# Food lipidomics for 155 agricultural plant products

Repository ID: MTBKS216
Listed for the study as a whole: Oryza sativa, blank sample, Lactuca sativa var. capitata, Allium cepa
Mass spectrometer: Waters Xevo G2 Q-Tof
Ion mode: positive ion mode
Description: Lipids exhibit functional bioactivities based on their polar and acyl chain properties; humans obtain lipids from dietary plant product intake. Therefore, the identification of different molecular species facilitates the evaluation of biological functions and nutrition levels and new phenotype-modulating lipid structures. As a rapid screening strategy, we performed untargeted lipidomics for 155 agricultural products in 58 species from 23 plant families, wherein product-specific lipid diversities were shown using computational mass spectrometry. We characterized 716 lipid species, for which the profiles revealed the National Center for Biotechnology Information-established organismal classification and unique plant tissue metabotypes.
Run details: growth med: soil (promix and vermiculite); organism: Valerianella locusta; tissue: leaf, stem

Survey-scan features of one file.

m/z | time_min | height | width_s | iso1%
760.6887 | 8.86 | 4.5e2 | 2 | -
691.6228 | 8.86 | 4.1e2 | 3 | -
149.9327 | 8.86 | 9.9e2 | 2 | -
690.5049 | 8.86 | 7.4e2 | 4 | -
688.6029 | 8.86 | 4.0e2 | 2 | -
716.5169 | 8.86 | 3.4e2 | 3 | -
391.2830 | 8.87 | 1.6e3 | 29 | -
790.7459 | 8.87 | 1.2e3 | 6 | -
837.7217 | 8.87 | 9.9e2 | 5 | -
838.7786 | 8.87 | 8.3e2 | 5 | -
338.3465 | 8.87 | 5.6e2 | 2 | -
759.6655 | 8.87 | 4.9e2 | 2 | -
815.7616 | 8.87 | 3.6e2 | 1 | -
892.5227 | 8.87 | 3.2e2 | 1 | -
917.8284 | 8.87 | 9.3e2 | 6 | -
690.6199 | 8.87 | 5.8e2 | 6 | -
826.7788 | 8.87 | 4.5e2 | 2 | -
693.6445 | 8.87 | 3.8e2 | 2 | -
675.6088 | 8.87 | 3.4e2 | 1 | -
940.8531 | 8.87 | 3.3e2 | 2 | -
279.0931 | 8.87 | 2.7e2 | 2 | -
838.7254 | 8.88 | 9.3e2 | 2 | -
746.6700 | 8.88 | 6.0e2 | 1 | -
688.4721 | 8.88 | 4.4e2 | 2 | -
756.5657 | 8.88 | 4.0e2 | 2 | -
750.7112 | 8.88 | 4.0e2 | 2 | -
1015.8107 | 8.88 | 2.8e2 | 2 | -
918.8278 | 8.88 | 9.8e2 | 6 | 30
150.0278 | 8.88 | 4.6e2 | 2 | -
880.8307 | 8.88 | 3.5e2 | 2 | -
890.8260 | 8.88 | 2.7e2 | 2 | -
837.7324 | 8.89 | 1.0e3 | 5 | -
546.5039 | 8.89 | 2.9e2 | 2 | -
928.8304 | 8.89 | 4.9e2 | 2 | -
688.5025 | 8.89 | 4.7e2 | 3 | -
634.6535 | 8.89 | 3.7e2 | 3 | -
759.5750 | 8.89 | 2.9e2 | 3 | -
853.8243 | 8.89 | 2.8e2 | 1 | -
850.7983 | 8.89 | 6.3e2 | 2 | -
392.2814 | 8.89 | 5.5e2 | 3 | -
882.7586 | 8.89 | 4.1e2 | 4 | -
939.8323 | 8.89 | 3.8e2 | 4 | -
904.8232 | 8.90 | 1.1e3 | 7 | -
873.5750 | 8.90 | 4.4e2 | 12 | -
914.8223 | 8.90 | 3.7e2 | 5 | -
782.5600 | 8.90 | 3.4e2 | 5 | -
893.5325 | 8.90 | 7.2e2 | 4 | -
839.7602 | 8.90 | 5.3e2 | 2 | -
1405.0005 | 8.90 | 3.2e2 | 5 | -
836.7184 | 8.91 | 7.7e2 | 3 | -
690.6349 | 8.91 | 4.4e2 | 2 | -
784.5950 | 8.91 | 4.1e2 | 1 | -
676.6165 | 8.91 | 3.8e2 | 5 | -
191.1800 | 8.91 | 3.6e2 | 2 | -
891.0564 | 8.91 | 3.0e2 | 3 | -
129.0993 | 8.91 | 3.0e2 | 5 | -
905.8103 | 8.91 | 2.7e2 | 4 | -
188.9585 | 8.91 | 9.6e2 | 9 | -
410.3860 | 8.91 | 6.4e2 | 4 | -
802.7290 | 8.91 | 3.9e2 | 3 | -
803.7478 | 8.91 | 3.0e2 | 4 | -
634.6470 | 8.91 | 2.7e2 | 3 | -
675.6008 | 8.92 | 9.9e2 | 3 | 27
190.9583 | 8.92 | 6.6e2 | 13 | -
839.7929 | 8.92 | 5.1e2 | 3 | -
1404.0337 | 8.92 | 5.0e2 | 2 | -
815.7825 | 8.92 | 4.4e2 | 3 | -
167.0392 | 8.92 | 4.0e2 | 3 | -
893.5708 | 8.92 | 2.6e2 | 4 | -
781.5026 | 8.93 | 6.3e2 | 3 | -
853.7993 | 8.93 | 5.0e2 | 2 | -
850.5743 | 8.93 | 3.5e2 | 3 | -
784.5288 | 8.93 | 3.4e2 | 8 | -
938.8386 | 8.93 | 7.1e2 | 6 | -
814.7618 | 8.93 | 5.3e2 | 5 | -
675.6226 | 8.93 | 4.3e2 | 5 | -
889.5459 | 8.93 | 3.9e2 | 4 | 159
1393.2670 | 8.93 | 3.2e2 | 6 | 102
714.5645 | 8.93 | 2.8e2 | 4 | -
1227.8622 | 8.93 | 2.8e2 | 5 | -
943.8270 | 8.95 | 6.5e2 | 8 | -
698.5991 | 8.95 | 4.2e2 | 5 | -
721.6504 | 8.95 | 3.6e2 | 6 | -
995.8676 | 8.95 | 2.9e2 | 7 | -
118.0867 | 8.95 | 2.8e2 | 12 | -
790.7409 | 8.96 | 1.3e3 | 7 | 70
1367.2301 | 8.96 | 1.2e3 | 6 | 87
697.5851 | 8.96 | 1.2e3 | 4 | -
734.6673 | 8.98 | 1.1e3 | 5 | -
852.7745 | 8.98 | 1.0e3 | 7 | 62
733.6598 | 8.98 | 9.9e2 | 7 | -
993.8564 | 8.98 | 5.7e2 | 6 | 87
831.7560 | 8.98 | 4.8e2 | 5 | -
783.4920 | 8.98 | 4.2e2 | 8 | -
832.7754 | 8.99 | 4.0e2 | 4 | -
784.5046 | 8.99 | 3.7e2 | 4 | -
828.7688 | 8.99 | 3.1e2 | 6 | -
786.6022 | 9.01 | 6.7e2 | 4 | -
782.4961 | 9.01 | 3.9e2 | 5 | -
829.7740 | 9.01 | 3.3e2 | 4 | -
